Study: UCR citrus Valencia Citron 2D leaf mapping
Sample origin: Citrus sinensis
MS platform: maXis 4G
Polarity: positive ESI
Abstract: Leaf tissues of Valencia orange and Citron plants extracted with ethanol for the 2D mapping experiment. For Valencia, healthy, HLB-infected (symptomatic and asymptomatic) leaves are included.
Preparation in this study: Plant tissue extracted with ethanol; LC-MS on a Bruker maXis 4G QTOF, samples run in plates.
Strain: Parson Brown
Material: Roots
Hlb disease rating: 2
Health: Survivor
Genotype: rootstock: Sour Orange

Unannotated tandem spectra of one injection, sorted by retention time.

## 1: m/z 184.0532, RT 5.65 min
(105.034 386), (106.039 169), (113.963 129), (131.990 158)
(141.960 114), (143.994 176), (155.063 107), (161.036 481)
(170.042 999), (172.032 110), (172.173 151), (177.981 147)
(179.047 415), (182.051 242)

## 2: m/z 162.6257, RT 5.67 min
(107.082 311), (119.062 301), (127.082 311), (131.057 279)
(135.096 301), (135.118 290), (141.094 784), (147.093 999)
(147.970 344), (149.111 730), (150.127 408), (151.122 376)
(159.045 311), (161.038 967)

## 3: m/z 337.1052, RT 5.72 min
(164.151 72), (170.969 105), (219.172 149), (223.080 72)
(238.048 75), (243.900 77), (252.103 77), (291.081 77)
(294.919 77), (299.130 107), (304.080 72), (325.051 72)
(325.100 93), (337.107 999)

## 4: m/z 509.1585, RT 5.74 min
(229.084 24), (251.068 311), (252.072 62), (259.096 84)
(269.079 97), (281.079 999), (282.081 133), (299.089 245)
(300.090 40), (322.109 28), (386.114 26), (401.115 58)
(410.121 29), (506.152 26)

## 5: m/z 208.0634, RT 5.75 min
(143.997 114), (162.024 67), (167.034 56), (169.034 77)
(170.024 152), (172.047 60), (176.042 236), (182.029 58)
(185.048 999), (187.042 64), (194.053 488), (199.077 94)
(200.078 73), (208.064 720)

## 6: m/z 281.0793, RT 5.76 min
(281.007 13), (281.079 999)

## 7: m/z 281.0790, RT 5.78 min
(281.079 999), (281.286 5)

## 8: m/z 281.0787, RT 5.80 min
(181.091 25), (196.114 14), (229.057 6), (266.160 5)
(281.079 999)

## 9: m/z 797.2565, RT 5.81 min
(281.079 999), (282.082 151), (296.082 21), (299.089 294)
(300.091 35), (305.086 71), (322.104 21), (416.120 152)
(425.126 65), (536.160 240), (536.662 160), (537.162 61)
(539.167 346), (540.171 105)

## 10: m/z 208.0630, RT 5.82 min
(84.957 143), (125.987 128), (128.949 123), (133.030 94)
(160.028 135), (165.032 90), (169.039 90), (176.039 230)
(185.023 121), (185.046 999), (186.052 126), (194.052 856)
(200.049 317), (208.064 626)

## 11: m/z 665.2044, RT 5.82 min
(196.112 130), (259.097 380), (296.079 170), (305.086 290)
(305.205 115), (351.080 239), (416.121 831), (417.125 115)
(420.146 148), (425.123 538), (533.694 112), (536.160 999)
(536.661 456), (537.168 203)

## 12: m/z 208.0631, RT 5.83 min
(83.048 171), (125.983 243), (146.033 157), (148.031 162)
(162.010 181), (168.084 152), (178.934 152), (185.048 771)
(194.054 999), (195.096 152), (197.062 171), (199.061 166)
(204.050 166), (208.060 471)

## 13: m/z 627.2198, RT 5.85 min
(181.089 28), (267.063 130), (285.071 60), (287.045 24)
(314.864 23), (369.077 57), (369.130 999), (370.135 209)
(381.159 26), (397.142 29), (487.128 25), (607.194 24)
(624.154 26), (624.224 25)

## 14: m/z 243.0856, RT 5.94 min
(97.992 239), (113.964 343), (115.059 313), (131.051 411)
(173.061 294), (175.039 748), (187.039 221), (189.057 999)
(201.053 392), (217.085 264), (222.940 208), (227.075 319)
(229.078 270), (230.940 233)

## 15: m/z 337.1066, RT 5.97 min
(115.079 60), (122.100 73), (200.049 80), (219.185 60)
(225.078 77), (232.052 69), (234.900 75), (265.251 67)
(294.070 62), (300.064 62), (305.090 67), (307.342 80)
(325.095 62), (337.103 999)

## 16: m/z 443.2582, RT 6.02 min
(121.098 136), (155.088 172), (187.114 999), (189.120 113)
(213.128 351), (221.096 122), (233.115 116), (251.114 104)
(269.155 163), (331.171 190), (349.180 195), (425.244 116)
(441.206 111), (443.253 152)

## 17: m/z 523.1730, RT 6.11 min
(259.097 85), (260.100 97), (261.103 113), (262.106 71)
(265.084 999), (266.087 168), (281.079 188), (282.083 31)
(299.090 55)

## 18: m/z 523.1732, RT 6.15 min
(259.096 41), (261.103 46), (265.084 999), (266.089 137)
(267.091 32), (281.079 221), (282.082 26), (287.079 26)
(296.080 56), (299.089 38), (401.118 35), (416.121 43)
(521.158 47), (521.652 25)

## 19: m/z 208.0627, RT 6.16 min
(84.958 163), (125.986 126), (143.999 128), (157.950 88)
(165.081 97), (166.027 83), (170.027 91), (176.043 899)
(177.043 88), (184.970 177), (185.049 999), (194.054 146)
(200.820 86), (208.062 291)

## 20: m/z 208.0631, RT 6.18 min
(143.087 78), (144.000 87), (153.061 76), (167.041 190)
(167.130 104), (176.042 999), (184.963 145), (185.049 333)
(186.974 76), (194.055 224), (194.981 84), (196.160 81)
(206.063 87), (208.062 171)

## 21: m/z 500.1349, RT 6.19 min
(189.056 314), (201.055 83), (229.089 95), (243.101 446)
(244.063 182), (259.097 854), (259.176 101), (260.095 85)
(272.057 474), (273.063 656), (274.073 173), (469.111 103)
(497.106 105), (500.135 999)

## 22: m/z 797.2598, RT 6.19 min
(189.058 37), (251.065 41), (259.095 42), (281.080 999)
(282.086 170), (299.091 311), (381.669 30), (537.122 28)
(539.172 263), (540.162 70), (556.205 29), (565.243 60)
(566.241 51), (675.263 34)

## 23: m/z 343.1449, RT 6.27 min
(91.053 68), (105.034 611), (118.063 21), (119.049 329)
(122.061 80), (221.108 300), (222.093 999), (223.097 142)
(224.108 825), (343.145 515)

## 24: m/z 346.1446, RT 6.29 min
(101.070 25), (105.033 860), (106.038 61), (120.054 68)
(222.107 54), (223.061 22), (223.096 122), (224.107 999)
(225.110 101), (243.064 30), (261.077 24), (323.104 22)
(325.101 48), (344.143 55)

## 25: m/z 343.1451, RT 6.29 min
(91.054 119), (105.033 535), (118.066 40), (119.050 249)
(122.057 69), (194.095 55), (221.108 511), (222.092 999)
(223.094 178), (224.108 607), (243.068 45), (261.082 41)
(274.067 50), (343.145 505)

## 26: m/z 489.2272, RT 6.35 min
(131.050 151), (188.072 127), (189.056 999), (190.057 112)
(203.072 89), (243.104 93), (244.059 482), (244.132 120)
(245.079 98), (245.118 775), (246.118 225), (259.095 520)
(272.057 706), (273.061 193)

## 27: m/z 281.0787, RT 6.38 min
(86.097 81), (105.068 99), (134.103 103), (163.135 81)
(167.076 89), (177.036 81), (222.085 92), (228.098 103)
(234.090 78), (237.092 78), (252.815 103), (272.158 120)
(279.155 113), (281.079 999)

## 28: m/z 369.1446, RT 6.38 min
(84.960 90), (105.034 62), (120.022 52), (120.044 999)
(138.051 52), (161.092 47), (187.079 56), (204.101 785)
(205.103 62), (249.152 97), (269.925 52), (345.075 46)
(347.080 47), (369.148 117)

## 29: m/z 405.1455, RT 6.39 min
(321.083 54), (322.060 33), (334.093 61), (335.077 79)
(347.104 30), (358.093 36), (358.164 39), (362.123 30)
(371.104 72), (377.154 124), (378.138 42), (380.112 35)
(390.122 40), (405.146 999)

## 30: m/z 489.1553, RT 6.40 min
(175.040 121), (187.040 83), (203.037 64), (203.071 510)
(204.075 54), (244.061 92), (245.081 999), (246.085 142)
(259.096 101), (272.057 136), (273.063 218), (486.155 172)
(487.160 123), (489.161 55)

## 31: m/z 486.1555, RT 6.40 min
(175.039 104), (187.039 138), (191.037 114), (203.070 533)
(244.063 185), (245.082 999), (246.088 142), (259.098 276)
(272.055 203), (273.063 450), (274.071 119), (483.179 161)
(484.183 91), (486.157 553)

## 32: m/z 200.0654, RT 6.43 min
(145.102 158), (158.978 367), (159.082 196), (167.029 234)
(174.971 196), (176.983 386), (177.050 999), (180.948 221)
(184.050 171), (185.053 398), (186.055 727), (188.051 411)
(191.065 354), (194.989 253)

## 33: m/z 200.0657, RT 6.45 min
(84.961 191), (138.968 185), (158.013 202), (175.973 196)
(176.024 393), (176.982 416), (177.050 779), (181.990 179)
(183.069 179), (183.177 173), (186.059 191), (187.987 243)
(194.049 191), (200.065 999)

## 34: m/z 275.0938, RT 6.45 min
(78.917 51), (162.030 49), (173.024 71), (176.940 41)
(177.056 64), (205.049 114), (229.990 60), (233.080 999)
(234.083 154), (234.951 96), (248.910 44), (257.970 50)
(259.095 97), (275.095 235)

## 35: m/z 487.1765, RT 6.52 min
(159.045 154), (189.057 506), (203.072 282), (229.083 236)
(243.104 999), (245.082 955), (246.084 195), (259.096 478)
(272.057 244), (273.068 367), (274.078 177), (445.154 229)
(446.867 282), (485.177 467)

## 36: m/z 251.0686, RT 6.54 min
(111.085 113), (139.109 80), (162.135 94), (167.073 98)
(177.044 103), (177.058 98), (179.051 145), (183.133 98)
(189.108 197), (191.074 131), (224.090 80), (233.120 131)
(245.975 127), (251.066 999)

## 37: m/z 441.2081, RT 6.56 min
(131.048 129), (145.065 364), (155.086 84), (159.045 84)
(159.077 86), (173.095 127), (189.056 567), (203.070 220)
(229.084 143), (283.136 182), (319.098 202), (362.152 85)
(439.193 999), (441.202 176)

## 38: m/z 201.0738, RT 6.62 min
(141.072 59), (142.030 54), (156.036 54), (159.112 46)
(160.055 71), (169.050 221), (171.032 46), (176.975 68)
(178.057 596), (178.183 54), (186.070 54), (187.064 999)
(189.098 54), (195.082 50)

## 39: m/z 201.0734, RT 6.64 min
(158.044 71), (160.045 164), (169.054 64), (173.054 145)
(174.035 64), (178.025 105), (178.057 999), (179.060 98)
(180.069 76), (185.091 81), (187.061 793), (190.072 76)
(192.067 113), (201.070 886)

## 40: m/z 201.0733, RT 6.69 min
(145.102 106), (147.043 42), (149.035 60), (150.007 51)
(157.031 47), (158.072 58), (169.054 245), (178.057 999)
(181.062 63), (187.062 533), (189.060 48), (189.997 45)
(197.062 51), (201.073 208)

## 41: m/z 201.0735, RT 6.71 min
(145.068 134), (153.956 81), (157.063 67), (158.945 98)
(158.970 158), (176.976 285), (177.937 81), (178.059 999)
(184.052 77), (187.065 295), (191.071 74), (195.050 95)
(198.066 88), (201.074 267)

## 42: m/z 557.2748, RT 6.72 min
(95.049 256), (121.064 115), (159.115 125), (161.061 144)
(215.180 122), (243.171 120), (293.188 144), (313.147 148)
(339.193 129), (367.190 999), (368.196 255), (411.216 128)
(455.206 433), (557.278 779)

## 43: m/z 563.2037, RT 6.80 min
(101.098 22), (130.998 20), (135.125 21), (190.056 21)
(218.058 24), (288.114 22), (335.127 999), (336.129 203)
(337.109 118), (348.123 22), (366.880 27), (367.951 26)
(424.110 22), (446.157 35)

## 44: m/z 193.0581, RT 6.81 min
(82.053 129), (133.042 322), (152.035 180), (161.036 295)
(161.056 239), (169.982 138), (170.043 999), (172.034 129)
(178.054 124), (182.051 267), (184.197 147), (189.991 134)
(190.068 134), (193.060 239)

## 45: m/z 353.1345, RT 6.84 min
(82.066 177), (95.086 270), (170.209 153), (176.048 144)
(251.069 205), (261.223 307), (266.054 144), (284.060 167)
(288.928 153), (292.062 251), (298.071 167), (324.084 339)
(339.067 195), (353.139 999)

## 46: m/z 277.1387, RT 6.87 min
(99.988 106), (110.015 46), (117.997 63), (149.013 74)
(155.094 50), (156.036 156), (169.939 56), (191.017 54)
(225.115 50), (248.003 96), (264.077 72), (266.070 63)
(275.064 54), (277.140 999)

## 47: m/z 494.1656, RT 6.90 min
(203.061 27), (229.088 38), (245.121 32), (251.068 221)
(265.085 896), (266.088 134), (267.099 123), (269.080 52)
(274.063 63), (275.066 52), (491.178 122), (491.457 28)
(492.187 45), (494.164 999)

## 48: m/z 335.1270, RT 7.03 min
(131.048 77), (131.070 27), (149.061 26), (168.041 24)
(183.086 25), (189.055 687), (190.057 85), (193.081 21)
(231.101 390), (232.108 77), (259.128 22), (290.057 21)
(310.128 30), (335.125 999)

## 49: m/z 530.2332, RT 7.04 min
(298.064 35), (300.092 44), (303.195 26), (354.134 64)
(428.072 25), (452.183 34), (472.106 38), (474.125 33)
(484.141 23), (497.189 42), (497.682 28), (528.188 25)
(528.367 188), (530.235 999)

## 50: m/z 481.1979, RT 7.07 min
(207.026 18), (222.090 20), (229.084 40), (240.100 22)
(251.039 40), (251.069 226), (252.077 37), (257.084 40)
(265.086 200), (269.078 34), (415.134 18), (433.112 37)
(470.674 27), (481.198 999)

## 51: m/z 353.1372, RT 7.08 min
(88.949 250), (134.061 999), (161.096 462), (205.085 387)
(217.047 275), (218.117 418), (275.164 262), (289.071 512)
(299.093 412), (301.218 487), (310.809 281), (323.113 262)
(339.110 356), (351.151 287)

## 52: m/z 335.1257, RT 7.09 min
(131.973 368), (173.100 379), (185.094 322), (189.055 758)
(204.082 310), (213.048 379), (215.035 310), (217.122 999)
(233.156 322), (279.765 379), (293.064 413), (301.110 322)
(311.075 322), (323.071 333)

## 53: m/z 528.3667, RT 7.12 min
(121.102 66), (163.117 49), (189.125 48), (229.085 62)
(283.090 57), (285.107 46), (307.157 51), (325.168 69)
(343.176 101), (451.322 62), (525.144 96), (526.140 48)
(526.170 55), (528.370 999)

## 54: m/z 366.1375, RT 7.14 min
(189.022 69), (216.067 55), (217.022 72), (218.024 78)
(232.043 64), (233.051 138), (234.020 78), (248.032 60)
(249.048 83), (264.070 999), (265.075 161), (266.064 64)
(337.073 477), (366.135 185)

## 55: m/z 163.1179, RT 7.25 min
(106.065 19), (119.055 31), (120.078 19), (121.089 118)
(127.071 51), (134.098 74), (135.089 80), (139.053 19)
(141.086 280), (144.089 22), (148.076 66), (148.095 29)
(149.119 147), (163.118 999)

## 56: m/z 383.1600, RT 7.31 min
(134.060 921), (145.101 376), (147.118 304), (201.165 218)
(218.118 555), (313.139 268), (314.168 265), (314.192 313)
(323.188 999), (323.679 233), (324.187 316), (363.264 245)
(381.278 242), (383.157 525)

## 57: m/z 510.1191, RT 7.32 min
(231.148 79), (251.068 191), (252.071 90), (281.079 320)
(299.094 107), (449.088 107), (450.093 142), (465.122 225)
(469.253 86), (482.077 135), (482.121 750), (483.125 249)
(492.106 145), (510.118 999)

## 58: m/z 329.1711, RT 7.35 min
(121.029 165), (149.058 119), (153.122 127), (222.023 127)
(239.066 200), (245.079 181), (259.115 580), (260.156 123)
(270.991 131), (271.100 407), (295.060 154), (297.114 184)
(327.157 999), (329.172 922)

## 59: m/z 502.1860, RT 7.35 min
(215.056 74), (242.290 43), (243.056 42), (258.076 574)
(259.080 92), (260.085 42), (273.064 37), (286.071 752)
(287.077 133), (288.081 42), (381.275 86), (484.169 48)
(500.175 40), (502.186 999)

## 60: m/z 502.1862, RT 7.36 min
(189.057 42), (201.166 34), (215.057 38), (242.285 35)
(258.077 421), (259.085 63), (270.076 32), (273.065 45)
(286.071 635), (287.074 114), (288.089 36), (381.279 58)
(500.167 57), (502.186 999)

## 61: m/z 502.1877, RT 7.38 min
(161.133 73), (189.054 92), (215.064 107), (229.086 57)
(233.077 55), (243.282 53), (258.076 605), (259.087 127)
(286.071 642), (287.075 127), (381.277 116), (483.347 72)
(500.224 75), (502.187 999)

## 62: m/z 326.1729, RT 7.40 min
(145.022 151), (183.080 158), (203.082 121), (211.079 140)
(230.052 128), (242.084 170), (271.100 132), (280.068 143)
(282.088 132), (285.114 155), (290.086 302), (297.116 147)
(324.244 189), (326.172 999)

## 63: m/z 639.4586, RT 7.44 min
(81.032 121), (111.041 128), (119.082 33), (133.100 26)
(163.149 36), (169.085 26), (243.173 315), (244.175 35)
(261.182 45), (331.225 999), (332.195 26), (332.229 217)
(467.840 34), (639.453 37)

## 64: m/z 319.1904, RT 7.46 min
(177.091 259), (203.108 242), (205.087 188), (217.121 226)
(219.104 318), (231.099 163), (248.082 251), (251.129 364)
(259.176 217), (261.151 176), (281.088 192), (287.168 999)
(305.082 184), (319.194 986)

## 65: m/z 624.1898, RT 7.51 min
(203.072 57), (214.061 75), (217.051 77), (233.083 101)
(244.065 188), (245.067 135), (272.058 531), (273.063 632)
(274.067 119), (306.210 61), (352.134 217), (451.488 57)
(622.026 209), (624.185 999)

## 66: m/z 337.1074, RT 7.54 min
(133.100 59), (229.802 74), (273.159 61), (293.083 72)
(294.909 66), (298.974 61), (306.190 89), (310.875 59)
(314.388 64), (319.243 72), (335.127 265), (335.181 68)
(335.256 270), (337.106 999)

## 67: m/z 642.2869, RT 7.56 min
(397.279 17), (464.192 27), (479.183 17), (492.199 16)
(528.219 98), (529.223 45), (530.230 28), (542.238 68)
(543.238 39), (556.255 18), (568.250 59), (569.263 17)
(585.239 18), (642.286 999)

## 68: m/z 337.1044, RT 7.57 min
(222.876 79), (266.232 91), (273.150 113), (277.258 97)
(294.923 85), (296.149 107), (303.056 85), (306.183 94)
(315.188 189), (319.117 100), (324.196 85), (335.087 82)
(335.257 228), (337.102 999)

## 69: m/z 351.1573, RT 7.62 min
(119.085 74), (169.124 92), (204.014 74), (242.090 77)
(305.377 103), (319.122 74), (322.120 98), (325.089 77)
(330.887 89), (340.859 74), (344.867 89), (349.062 112)
(349.146 234), (351.160 999)

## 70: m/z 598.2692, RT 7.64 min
(105.034 154), (105.068 127), (210.133 117), (220.112 287)
(222.092 201), (229.085 142), (238.123 999), (240.102 260)
(250.124 116), (337.106 125), (356.165 809), (357.176 204)
(477.218 704), (478.223 459)

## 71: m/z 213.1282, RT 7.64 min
(133.978 146), (143.994 501), (155.086 197), (158.073 150)
(167.083 163), (171.084 133), (174.980 176), (182.050 137)
(182.106 133), (183.082 154), (191.039 133), (210.073 120)
(211.065 120), (213.130 999)

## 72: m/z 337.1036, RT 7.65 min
(175.148 58), (187.015 65), (212.040 93), (233.066 80)
(237.084 80), (237.132 97), (250.186 65), (261.879 71)
(286.053 73), (291.050 73), (312.775 95), (315.196 132)
(330.932 121), (337.103 999)

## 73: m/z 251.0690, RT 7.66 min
(99.978 135), (120.038 100), (195.056 105), (199.050 95)
(205.187 206), (209.952 181), (212.922 105), (219.090 176)
(232.934 135), (237.052 115), (239.986 151), (243.058 110)
(248.878 105), (251.067 999)

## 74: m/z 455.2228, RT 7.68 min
(128.061 170), (131.050 262), (159.081 999), (160.084 187)
(173.097 330), (189.055 792), (201.054 410), (203.071 275)
(229.085 465), (243.101 215), (309.150 537), (310.153 185)
(333.117 180), (455.226 712)

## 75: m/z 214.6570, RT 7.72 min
(140.096 214), (155.087 179), (156.044 156), (161.036 566)
(162.997 162), (170.043 294), (171.112 185), (178.104 167)
(179.050 514), (179.111 554), (182.056 167), (193.127 999)
(195.086 173), (200.136 595)

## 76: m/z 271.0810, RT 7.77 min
(159.038 34), (165.074 58), (168.046 127), (177.051 72)
(186.053 49), (199.009 33), (210.066 74), (211.075 86)
(225.086 68), (261.112 35), (262.077 420), (263.068 87)
(264.075 33), (271.081 999)

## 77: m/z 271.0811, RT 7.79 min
(147.019 38), (165.069 110), (168.051 43), (199.054 45)
(202.061 40), (210.066 73), (211.075 149), (215.035 56)
(262.075 191), (262.299 40), (265.070 40), (266.039 47)
(267.828 45), (271.082 999)

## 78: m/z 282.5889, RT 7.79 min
(131.048 20), (168.044 25), (177.050 24), (189.056 37)
(210.069 47), (225.094 27), (262.076 230), (271.081 999)
(272.084 73), (280.085 276)

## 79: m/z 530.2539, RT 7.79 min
(131.050 157), (159.046 49), (189.055 999), (190.058 116)
(203.071 226), (215.072 49), (229.085 60), (255.102 129)
(283.134 233), (363.085 71), (377.102 74), (485.196 979)
(486.200 309), (530.249 135)

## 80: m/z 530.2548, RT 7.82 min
(131.049 69), (187.040 34), (189.055 446), (190.059 55)
(203.072 158), (229.084 34), (255.101 72), (283.133 135)
(377.103 44), (485.196 999), (486.201 318), (487.203 46)
(528.161 32), (530.252 88)

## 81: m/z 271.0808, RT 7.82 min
(165.069 147), (169.106 91), (211.035 59), (211.080 77)
(214.918 63), (219.086 61), (228.037 80), (229.089 65)
(251.062 77), (254.014 59), (256.127 65), (262.081 241)
(267.098 61), (271.084 999)

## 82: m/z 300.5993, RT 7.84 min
(168.045 28), (201.159 39), (210.062 44), (228.790 29)
(243.092 29), (251.068 34), (262.077 178), (271.081 249)
(280.087 337), (280.703 25), (287.090 51), (289.093 999)
(290.091 29), (298.105 27)

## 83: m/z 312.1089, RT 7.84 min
(187.020 591), (198.083 652), (203.071 836), (210.068 652)
(211.080 673), (228.085 591), (245.121 632), (250.966 714)
(256.115 652), (257.085 999), (280.792 632), (286.907 693)
(287.096 918), (292.111 897)

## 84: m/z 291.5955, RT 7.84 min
(181.064 102), (189.058 114), (216.047 114), (227.085 117)
(251.070 367), (262.076 336), (269.010 108), (269.082 176)
(271.081 170), (280.090 401), (280.306 117), (282.091 123)
(289.092 999), (290.094 450)

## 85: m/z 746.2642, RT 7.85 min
(189.052 141), (203.068 164), (252.947 127), (260.107 137)
(265.085 184), (271.082 382), (383.116 127), (392.133 148)
(457.880 137), (504.170 332), (505.180 168), (507.179 999)
(508.183 359), (590.228 137)

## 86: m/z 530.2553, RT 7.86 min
(161.136 96), (189.054 699), (190.059 114), (203.072 270)
(229.087 200), (258.079 265), (259.094 104), (269.118 108)
(283.132 241), (286.068 369), (287.084 349), (485.195 637)
(486.191 274), (528.166 999)

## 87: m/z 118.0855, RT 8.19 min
(76.028 137), (76.933 67), (94.036 78), (96.995 55)
(99.006 137), (118.085 999)

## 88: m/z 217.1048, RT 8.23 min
(142.076 79), (152.032 76), (161.038 422), (167.022 95)
(170.044 390), (176.075 74), (179.050 359), (184.051 79)
(191.017 74), (193.056 999), (196.109 74), (197.983 71)
(205.073 132), (217.109 97)

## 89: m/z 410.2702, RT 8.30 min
(105.064 17), (121.029 171), (161.134 28), (164.071 109)
(180.031 24), (180.066 600), (181.068 87), (220.170 25)
(248.133 73), (342.205 50), (355.142 25), (364.135 23)
(405.119 27), (410.269 999)

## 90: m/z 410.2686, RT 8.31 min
(121.028 95), (164.071 55), (180.065 385), (181.070 54)
(182.080 12), (232.135 18), (248.128 79), (327.109 19)
(342.205 25), (384.658 25), (388.894 17), (405.118 20)
(408.144 11), (410.269 999)

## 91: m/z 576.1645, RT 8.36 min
(243.171 79), (345.240 579), (346.242 132), (349.146 62)
(450.159 57), (490.088 63), (490.129 56), (502.090 104)
(515.099 77), (518.121 82), (546.119 102), (548.177 286)
(573.413 96), (576.167 999)
